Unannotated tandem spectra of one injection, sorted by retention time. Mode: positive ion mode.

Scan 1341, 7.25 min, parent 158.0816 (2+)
(55.019 : 28)
(60.045 : 22)
(68.050 : 227)
(70.066 : 151)
(71.050 : 88)
(84.081 : 81)
(88.076 : 52)
(94.066 : 62)
(98.061 : 239)
(99.045 : 58)
(112.076 : 999)
(116.071 : 434)
(140.071 : 58)
(158.081 : 623)

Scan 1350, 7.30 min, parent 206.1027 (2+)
(60.045 : 77)
(72.045 : 75)
(82.066 : 159)
(83.050 : 120)
(90.056 : 367)
(128.071 : 211)
(142.086 : 84)
(146.081 : 485)
(158.081 : 97)
(160.043 : 68)
(160.097 : 170)
(170.081 : 409)
(188.092 : 999)
(206.103 : 380)

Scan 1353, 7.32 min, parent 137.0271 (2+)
(55.019 : 999)
(65.006 : 502)
(73.029 : 929)
(82.041 : 142)
(94.041 : 368)
(110.035 : 754)
(119.017 : 522)
(119.036 : 656)

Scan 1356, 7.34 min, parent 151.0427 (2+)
(69.034 : 519)
(79.055 : 116)
(87.045 : 897)
(97.065 : 46)
(105.037 : 185)
(133.032 : 999)
(151.042 : 28)

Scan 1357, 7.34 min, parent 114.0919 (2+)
(68.050 : 858)
(69.071 : 61)
(72.081 : 37)
(79.055 : 69)
(96.081 : 40)
(97.065 : 22)
(114.092 : 999)
(132.122 : 18)

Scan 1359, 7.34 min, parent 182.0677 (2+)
(69.010 : 7)
(69.046 : 16)
(75.011 : 7)
(78.308 : 7)
(85.591 : 8)
(89.620 : 7)
(97.028 : 9)
(112.051 : 17)
(137.046 : 17)
(140.046 : 17)
(154.072 : 8)
(165.041 : 22)
(167.044 : 130)
(182.067 : 999)

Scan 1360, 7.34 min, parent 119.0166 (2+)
(55.019 : 999)
(119.016 : 161)

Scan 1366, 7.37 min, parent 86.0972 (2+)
(54.120 : 34)
(58.929 : 32)
(64.409 : 33)
(69.071 : 113)
(77.935 : 39)
(79.066 : 33)
(79.110 : 37)
(82.665 : 44)
(86.097 : 999)
(90.535 : 33)
(90.574 : 30)
(94.884 : 30)
(94.891 : 34)
(99.576 : 31)

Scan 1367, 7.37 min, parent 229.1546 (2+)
(58.066 : 34)
(60.082 : 9)
(70.066 : 238)
(72.798 : 9)
(79.303 : 10)
(86.673 : 9)
(86.679 : 11)
(96.082 : 12)
(112.051 : 111)
(113.055 : 88)
(114.055 : 13)
(124.076 : 9)
(142.086 : 67)
(229.155 : 999)

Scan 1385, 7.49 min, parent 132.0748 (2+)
(86.097 : 999)

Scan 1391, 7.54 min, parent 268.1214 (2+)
(55.019 : 39)
(65.007 : 27)
(73.029 : 37)
(86.097 : 487)
(119.017 : 37)
(132.102 : 999)
(136.062 : 33)
(137.027 : 170)
(137.045 : 61)
(178.059 : 33)

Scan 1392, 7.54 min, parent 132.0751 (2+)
(86.097 : 999)

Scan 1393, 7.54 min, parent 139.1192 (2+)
(55.019 : 43)
(67.003 : 23)
(73.030 : 35)
(81.045 : 114)
(92.111 : 999)
(121.012 : 22)
(122.072 : 73)
(139.119 : 54)

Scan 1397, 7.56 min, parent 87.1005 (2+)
(70.694 : 114)
(75.680 : 125)
(75.779 : 111)
(79.030 : 117)
(79.110 : 134)
(79.156 : 114)
(79.329 : 130)
(82.591 : 155)
(82.666 : 124)
(87.100 : 999)
(94.801 : 121)
(94.832 : 115)
(99.446 : 114)
(99.579 : 140)

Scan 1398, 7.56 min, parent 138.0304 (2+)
(55.019 : 589)
(56.022 : 882)
(65.006 : 420)
(73.029 : 498)
(74.033 : 797)
(76.048 : 145)
(77.940 : 142)
(79.375 : 145)
(86.795 : 183)
(91.108 : 999)
(120.020 : 575)
(121.778 : 150)
(154.017 : 153)
(154.031 : 150)

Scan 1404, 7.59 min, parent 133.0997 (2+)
(86.097 : 225)
(87.100 : 999)

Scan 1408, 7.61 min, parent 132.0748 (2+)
(86.097 : 999)

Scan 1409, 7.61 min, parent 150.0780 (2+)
(82.041 : 10)
(94.041 : 13)
(106.040 : 6)
(109.051 : 51)
(119.035 : 17)
(133.051 : 41)
(135.054 : 12)
(150.078 : 999)

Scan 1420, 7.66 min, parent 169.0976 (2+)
(79.055 : 29)
(106.066 : 25)
(124.076 : 32)
(134.060 : 421)
(152.071 : 999)
(169.097 : 195)

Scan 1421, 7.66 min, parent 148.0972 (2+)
(54.123 : 54)
(56.050 : 466)
(58.066 : 545)
(74.025 : 231)
(74.061 : 251)
(81.940 : 51)
(84.045 : 97)
(86.356 : 61)
(94.165 : 54)
(96.219 : 64)
(102.056 : 778)
(102.092 : 999)
(138.557 : 56)
(148.097 : 274)

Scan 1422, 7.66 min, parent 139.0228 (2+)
(55.019 : 57)
(67.002 : 27)
(73.029 : 55)
(81.046 : 35)
(92.111 : 999)
(121.012 : 27)
(122.072 : 25)

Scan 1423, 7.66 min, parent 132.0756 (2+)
(86.097 : 999)

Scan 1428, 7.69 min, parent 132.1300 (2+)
(86.097 : 999)

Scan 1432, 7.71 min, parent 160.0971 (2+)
(56.050 : 34)
(69.034 : 54)
(74.061 : 237)
(87.045 : 455)
(96.081 : 39)
(98.061 : 46)
(100.076 : 78)
(124.076 : 99)
(142.086 : 999)
(160.097 : 383)

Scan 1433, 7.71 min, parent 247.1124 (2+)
(73.029 : 67)
(86.072 : 24)
(114.067 : 999)
(115.071 : 698)
(124.087 : 71)
(229.101 : 39)
(229.142 : 32)
(247.112 : 987)

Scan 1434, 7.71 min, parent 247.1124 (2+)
(57.034 : 25)
(73.029 : 67)
(114.067 : 999)
(115.070 : 709)
(124.087 : 67)
(229.140 : 33)
(247.112 : 906)

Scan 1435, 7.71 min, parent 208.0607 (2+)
(116.050 : 45)
(134.060 : 21)
(144.045 : 211)
(148.039 : 38)
(162.055 : 999)
(190.050 : 136)
(190.108 : 24)
(208.061 : 52)

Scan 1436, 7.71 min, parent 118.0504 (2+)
(55.055 : 30)
(58.066 : 98)
(59.074 : 26)
(72.082 : 363)
(72.564 : 23)
(72.594 : 25)
(76.040 : 999)
(78.960 : 25)
(79.007 : 24)
(79.137 : 30)
(86.354 : 35)
(86.497 : 25)
(86.504 : 27)
(96.220 : 23)

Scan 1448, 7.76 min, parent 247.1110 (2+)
(73.029 : 78)
(74.033 : 29)
(114.067 : 999)
(115.070 : 703)
(124.087 : 63)
(131.118 : 35)
(229.101 : 28)
(229.140 : 46)
(247.112 : 995)

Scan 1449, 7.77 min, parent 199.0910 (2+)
(83.061 : 144)
(84.064 : 120)
(93.045 : 67)
(94.048 : 94)
(95.061 : 51)
(96.064 : 76)
(110.072 : 695)
(111.075 : 999)
(152.082 : 96)
(153.086 : 648)
(156.077 : 184)
(157.081 : 516)
(181.081 : 260)
(199.091 : 859)

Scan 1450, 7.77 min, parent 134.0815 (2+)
(56.050 : 105)
(61.029 : 84)
(74.061 : 999)
(78.520 : 25)
(85.882 : 27)
(86.097 : 675)
(87.101 : 107)
(88.098 : 37)
(88.103 : 185)
(96.217 : 26)
(116.071 : 44)
(117.055 : 70)
(131.828 : 32)
(134.081 : 79)

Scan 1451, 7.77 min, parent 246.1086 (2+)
(73.029 : 52)
(114.067 : 999)
(246.109 : 555)

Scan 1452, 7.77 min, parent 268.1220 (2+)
(55.019 : 38)
(65.007 : 32)
(86.097 : 492)
(119.017 : 40)
(132.102 : 999)
(136.062 : 34)
(137.027 : 186)
(152.057 : 120)
(227.103 : 30)

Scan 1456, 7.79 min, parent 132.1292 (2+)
(86.097 : 999)

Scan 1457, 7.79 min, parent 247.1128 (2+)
(73.029 : 73)
(74.033 : 34)
(90.055 : 30)
(114.067 : 999)
(115.063 : 109)
(115.071 : 678)
(124.087 : 73)
(131.118 : 36)
(147.117 : 27)
(157.061 : 30)
(185.128 : 33)
(229.100 : 37)
(229.141 : 72)
(247.113 : 944)

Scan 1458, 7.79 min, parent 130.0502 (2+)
(56.050 : 58)
(84.045 : 999)
(84.081 : 128)
(130.050 : 240)

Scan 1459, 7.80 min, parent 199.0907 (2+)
(83.061 : 104)
(84.064 : 94)
(93.045 : 59)
(94.049 : 105)
(95.061 : 44)
(96.065 : 51)
(110.072 : 587)
(111.075 : 999)
(152.082 : 112)
(153.086 : 637)
(156.077 : 172)
(157.081 : 511)
(181.080 : 230)
(199.091 : 839)

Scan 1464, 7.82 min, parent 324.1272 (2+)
(60.045 : 80)
(65.039 : 40)
(96.045 : 45)
(121.029 : 210)
(151.039 : 44)
(167.034 : 242)
(179.034 : 95)
(196.060 : 43)
(197.044 : 187)
(214.071 : 58)
(215.054 : 52)
(256.082 : 92)
(274.092 : 999)
(292.103 : 252)

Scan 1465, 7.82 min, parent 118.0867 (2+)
(58.066 : 179)
(59.074 : 153)
(72.082 : 39)
(76.040 : 23)
(118.087 : 999)

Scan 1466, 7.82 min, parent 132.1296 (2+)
(86.097 : 999)

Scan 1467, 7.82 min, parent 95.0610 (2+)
(67.042 : 12)
(68.050 : 175)
(95.061 : 999)

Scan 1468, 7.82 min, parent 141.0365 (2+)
(68.050 : 24)
(81.046 : 498)
(95.061 : 216)
(123.056 : 999)

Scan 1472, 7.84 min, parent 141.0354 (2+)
(68.050 : 27)
(81.046 : 510)
(95.061 : 221)
(123.056 : 999)

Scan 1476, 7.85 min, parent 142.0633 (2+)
(81.045 : 156)
(82.043 : 46)
(82.049 : 274)
(95.061 : 42)
(96.058 : 21)
(96.064 : 151)
(124.059 : 999)

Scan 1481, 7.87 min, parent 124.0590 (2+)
(68.050 : 25)
(69.054 : 39)
(81.046 : 408)
(82.043 : 121)
(82.049 : 769)
(95.061 : 88)
(96.064 : 404)
(124.059 : 999)

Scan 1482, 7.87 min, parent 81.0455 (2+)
(52.019 : 21)
(54.035 : 292)
(81.046 : 999)
(99.056 : 17)

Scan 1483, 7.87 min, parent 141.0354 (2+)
(68.050 : 21)
(81.046 : 400)
(95.061 : 187)
(123.056 : 999)

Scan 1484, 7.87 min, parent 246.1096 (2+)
(73.029 : 66)
(86.072 : 21)
(114.067 : 999)
(228.099 : 20)
(246.109 : 536)

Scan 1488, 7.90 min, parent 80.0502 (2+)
(53.039 : 17)
(80.050 : 999)

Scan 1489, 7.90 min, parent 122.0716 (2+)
(54.035 : 41)
(78.665 : 20)
(81.045 : 999)

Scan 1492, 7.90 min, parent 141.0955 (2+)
(68.050 : 31)
(81.046 : 603)
(95.061 : 235)
(123.056 : 999)

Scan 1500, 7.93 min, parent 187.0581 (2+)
(70.066 : 322)
(116.071 : 999)
(187.058 : 675)

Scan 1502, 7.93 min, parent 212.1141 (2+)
(58.066 : 264)
(61.029 : 404)
(72.082 : 213)
(73.029 : 151)
(78.466 : 52)
(85.029 : 580)
(85.762 : 42)
(90.092 : 143)
(91.040 : 686)
(97.029 : 264)
(123.011 : 165)
(127.039 : 388)
(145.050 : 592)
(163.060 : 999)

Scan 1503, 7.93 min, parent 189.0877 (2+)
(83.061 : 20)
(84.045 : 631)
(129.066 : 44)
(130.050 : 999)
(143.082 : 32)
(147.076 : 66)
(171.077 : 24)
(172.061 : 149)

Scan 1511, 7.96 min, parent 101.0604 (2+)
(55.055 : 957)
(57.034 : 470)
(59.050 : 182)
(75.889 : 51)
(79.199 : 49)
(79.226 : 46)
(82.744 : 50)
(82.760 : 50)
(82.777 : 45)
(83.050 : 999)
(86.585 : 49)
(86.592 : 48)
(96.213 : 44)
(101.060 : 226)

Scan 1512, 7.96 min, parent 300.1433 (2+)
(53.040 : 27)
(91.055 : 111)
(93.071 : 113)
(95.050 : 62)
(96.045 : 31)
(103.055 : 142)
(105.045 : 31)
(121.065 : 469)
(150.092 : 29)
(162.076 : 26)
(264.123 : 81)
(282.134 : 999)
(300.145 : 460)

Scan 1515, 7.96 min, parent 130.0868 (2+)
(56.050 : 33)
(67.055 : 44)
(84.045 : 639)
(84.082 : 999)
(101.035 : 21)
(130.087 : 324)

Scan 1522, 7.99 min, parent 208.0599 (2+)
(116.050 : 38)
(134.060 : 24)
(144.045 : 169)
(148.040 : 32)
(162.055 : 999)
(172.098 : 28)
(190.050 : 167)
(190.108 : 76)
(208.061 : 54)

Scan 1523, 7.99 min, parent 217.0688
(56.050 : 28)
(70.066 : 147)
(74.061 : 166)
(115.087 : 44)
(116.071 : 472)
(199.108 : 56)
(199.144 : 10)
(217.069 : 999)

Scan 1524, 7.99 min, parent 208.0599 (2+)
(89.039 : 23)
(116.050 : 49)
(134.060 : 28)
(144.045 : 191)
(148.039 : 40)
(162.055 : 999)
(172.097 : 26)
(190.050 : 143)
(190.108 : 86)
(208.061 : 42)

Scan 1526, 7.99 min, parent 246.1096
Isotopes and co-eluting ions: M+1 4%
(73.029 : 54)
(114.067 : 999)
(246.109 : 576)

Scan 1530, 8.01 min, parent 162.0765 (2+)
(56.050 : 485)
(74.024 : 106)
(74.061 : 372)
(84.045 : 999)
(98.061 : 86)
(102.056 : 766)
(116.071 : 722)
(120.066 : 289)
(126.055 : 262)
(130.050 : 398)
(144.045 : 105)
(144.066 : 314)
(145.050 : 128)
(162.076 : 322)

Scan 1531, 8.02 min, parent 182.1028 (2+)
(55.055 : 64)
(57.034 : 133)
(81.046 : 72)
(83.050 : 160)
(101.060 : 999)
(123.056 : 85)
(124.040 : 37)
(129.055 : 302)
(141.066 : 137)
(147.065 : 260)

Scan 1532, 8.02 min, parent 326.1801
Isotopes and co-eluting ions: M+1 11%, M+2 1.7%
(69.071 : 63)
(86.097 : 512)
(132.102 : 999)

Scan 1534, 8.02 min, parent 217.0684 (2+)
(56.050 : 47)
(70.066 : 226)
(74.061 : 207)
(115.087 : 65)
(116.071 : 584)
(199.108 : 53)
(217.069 : 999)

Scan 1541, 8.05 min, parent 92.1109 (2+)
(54.120 : 42)
(60.058 : 38)
(61.065 : 208)
(62.073 : 65)
(70.687 : 38)
(74.087 : 810)
(77.936 : 35)
(78.792 : 35)
(78.819 : 35)
(82.311 : 33)
(82.355 : 32)
(92.111 : 999)
(96.213 : 36)
(107.869 : 38)

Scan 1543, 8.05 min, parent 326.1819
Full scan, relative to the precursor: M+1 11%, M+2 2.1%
(69.071 : 70)
(86.097 : 514)
(132.102 : 999)

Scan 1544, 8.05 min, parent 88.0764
(70.066 : 266)
(88.076 : 999)

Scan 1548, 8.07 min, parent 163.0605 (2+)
(57.034 : 59)
(61.029 : 999)
(69.034 : 85)
(73.029 : 496)
(81.034 : 38)
(85.029 : 779)
(89.060 : 42)
(91.040 : 718)
(97.029 : 262)
(127.039 : 72)
(127.058 : 21)
(145.049 : 53)
(163.059 : 21)

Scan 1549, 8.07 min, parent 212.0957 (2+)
(58.066 : 41)
(61.029 : 140)
(72.082 : 37)
(73.029 : 56)
(85.029 : 208)
(90.092 : 28)
(91.040 : 309)
(97.029 : 108)
(115.040 : 16)
(123.011 : 25)
(127.039 : 137)
(145.050 : 260)
(163.060 : 433)
(212.095 : 999)

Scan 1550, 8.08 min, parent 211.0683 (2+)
(70.066 : 21)
(78.485 : 22)
(78.574 : 19)
(78.607 : 21)
(81.948 : 18)
(82.113 : 20)
(85.779 : 22)
(85.886 : 23)
(89.785 : 18)
(123.054 : 20)
(169.059 : 25)
(194.043 : 228)
(211.069 : 999)
(217.865 : 28)

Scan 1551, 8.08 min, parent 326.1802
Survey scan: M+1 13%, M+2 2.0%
(69.071 : 66)
(86.097 : 549)
(132.102 : 999)

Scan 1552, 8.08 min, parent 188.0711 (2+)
(58.066 : 21)
(83.050 : 27)
(91.055 : 112)
(101.060 : 78)
(115.055 : 108)
(116.071 : 21)
(117.058 : 38)
(118.066 : 444)
(142.065 : 43)
(143.073 : 147)
(144.081 : 180)
(146.060 : 999)
(170.060 : 53)
(188.071 : 717)

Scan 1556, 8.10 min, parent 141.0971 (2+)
(68.050 : 24)
(81.046 : 501)
(95.061 : 220)
(123.056 : 999)

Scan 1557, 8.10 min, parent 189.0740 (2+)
(84.045 : 563)
(129.066 : 49)
(130.050 : 999)
(143.082 : 42)
(147.063 : 36)
(147.076 : 67)
(171.077 : 21)
(172.061 : 134)
(189.073 : 92)

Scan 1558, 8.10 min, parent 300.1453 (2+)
(53.040 : 20)
(91.055 : 101)
(93.071 : 113)
(95.050 : 48)
(103.055 : 128)
(105.045 : 32)
(121.065 : 415)
(150.091 : 25)
(162.076 : 34)
(216.102 : 21)
(264.123 : 64)
(282.134 : 999)
(300.144 : 500)

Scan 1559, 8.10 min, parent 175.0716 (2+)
(57.034 : 14)
(61.041 : 340)
(69.034 : 36)
(70.030 : 46)
(71.014 : 37)
(85.029 : 194)
(96.045 : 11)
(97.029 : 204)
(114.056 : 15)
(115.039 : 286)
(127.051 : 16)
(132.066 : 16)
(175.072 : 999)

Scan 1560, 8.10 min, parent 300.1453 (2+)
(91.055 : 108)
(93.071 : 124)
(95.050 : 56)
(103.055 : 130)
(105.046 : 34)
(121.065 : 428)
(144.066 : 21)
(150.092 : 40)
(162.077 : 41)
(264.123 : 85)
(282.134 : 999)
(300.144 : 456)

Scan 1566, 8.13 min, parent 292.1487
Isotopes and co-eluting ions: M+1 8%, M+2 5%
(58.066 : 90)
(59.074 : 59)
(118.087 : 999)

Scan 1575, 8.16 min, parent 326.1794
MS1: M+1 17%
(69.071 : 71)
(86.097 : 530)
(132.102 : 999)

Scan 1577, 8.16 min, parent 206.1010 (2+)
(92.058 : 25)
(116.058 : 40)
(118.065 : 66)
(119.069 : 142)
(133.085 : 42)
(143.068 : 27)
(144.077 : 55)
(145.085 : 53)
(146.060 : 48)
(147.064 : 216)
(160.095 : 41)
(188.072 : 31)
(189.074 : 999)
(206.102 : 41)

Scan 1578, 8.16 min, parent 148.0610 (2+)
(60.045 : 723)
(74.007 : 630)
(74.025 : 95)
(84.081 : 108)
(86.360 : 118)
(86.572 : 76)
(88.040 : 402)
(102.056 : 239)
(102.092 : 84)
(106.050 : 999)
(120.012 : 391)
(130.086 : 189)
(131.288 : 77)
(153.134 : 79)

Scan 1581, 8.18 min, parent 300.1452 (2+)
(91.055 : 110)
(93.071 : 122)
(95.050 : 53)
(103.055 : 122)
(105.046 : 40)
(121.065 : 445)
(150.092 : 32)
(162.076 : 31)
(216.103 : 22)
(264.123 : 78)
(282.134 : 999)
(300.145 : 476)

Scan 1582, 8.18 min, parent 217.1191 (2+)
(56.050 : 94)
(70.066 : 505)
(74.061 : 343)
(94.066 : 58)
(95.050 : 54)
(112.076 : 66)
(115.087 : 156)
(116.071 : 999)
(140.071 : 71)
(157.098 : 155)
(158.082 : 170)
(181.098 : 66)
(199.108 : 362)
(217.119 : 554)

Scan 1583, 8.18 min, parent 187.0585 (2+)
(70.066 : 354)
(84.045 : 38)
(113.000 : 68)
(116.071 : 999)
(146.060 : 29)
(187.057 : 178)

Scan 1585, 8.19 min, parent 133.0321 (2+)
(53.040 : 42)
(58.996 : 81)
(61.012 : 606)
(70.074 : 62)
(74.991 : 44)
(75.027 : 43)
(85.011 : 79)
(85.029 : 140)
(86.097 : 141)
(87.027 : 999)
(87.100 : 607)
(105.001 : 48)
(105.037 : 61)
(133.032 : 724)

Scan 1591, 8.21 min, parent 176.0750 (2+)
(61.041 : 313)
(62.038 : 33)
(62.044 : 61)
(70.038 : 27)
(71.014 : 22)
(72.017 : 21)
(85.029 : 80)
(86.032 : 114)
(97.029 : 52)
(98.032 : 136)
(115.040 : 74)
(116.043 : 232)
(118.087 : 43)
(176.075 : 999)

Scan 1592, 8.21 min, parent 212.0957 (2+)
(58.066 : 50)
(61.029 : 70)
(72.082 : 39)
(73.029 : 26)
(85.029 : 107)
(88.077 : 18)
(90.092 : 33)
(91.040 : 129)
(97.029 : 52)
(123.011 : 30)
(127.039 : 62)
(145.050 : 119)
(163.060 : 196)
(212.095 : 999)

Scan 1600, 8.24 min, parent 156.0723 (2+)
(60.058 : 805)
(63.018 : 506)
(77.028 : 52)
(78.068 : 46)
(89.055 : 26)
(91.040 : 66)
(107.066 : 218)
(109.064 : 999)
(138.049 : 713)
(156.072 : 227)

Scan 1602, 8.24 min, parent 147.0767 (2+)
(55.055 : 44)
(58.066 : 66)
(69.035 : 141)
(78.697 : 34)
(83.050 : 97)
(84.045 : 196)
(86.061 : 381)
(101.060 : 142)
(104.071 : 147)
(112.040 : 125)
(119.070 : 38)
(123.965 : 46)
(129.066 : 999)
(130.051 : 109)

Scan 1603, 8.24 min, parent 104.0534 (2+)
(56.050 : 392)
(61.012 : 999)

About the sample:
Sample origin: Homo sapiens
Acquired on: Thermo Q Exactive HF hybrid Orbitrap
Study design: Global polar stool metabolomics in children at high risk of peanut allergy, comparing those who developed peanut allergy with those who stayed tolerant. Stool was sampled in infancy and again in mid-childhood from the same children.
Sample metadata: clinical group: not peanut allergic (tolerant); material: feces; time: infancy; chromatography: HILIC; SeQuant ZIC-pHILIC (150 x 2.1 mm,5um); allergic infant: Tolerant infant
Title: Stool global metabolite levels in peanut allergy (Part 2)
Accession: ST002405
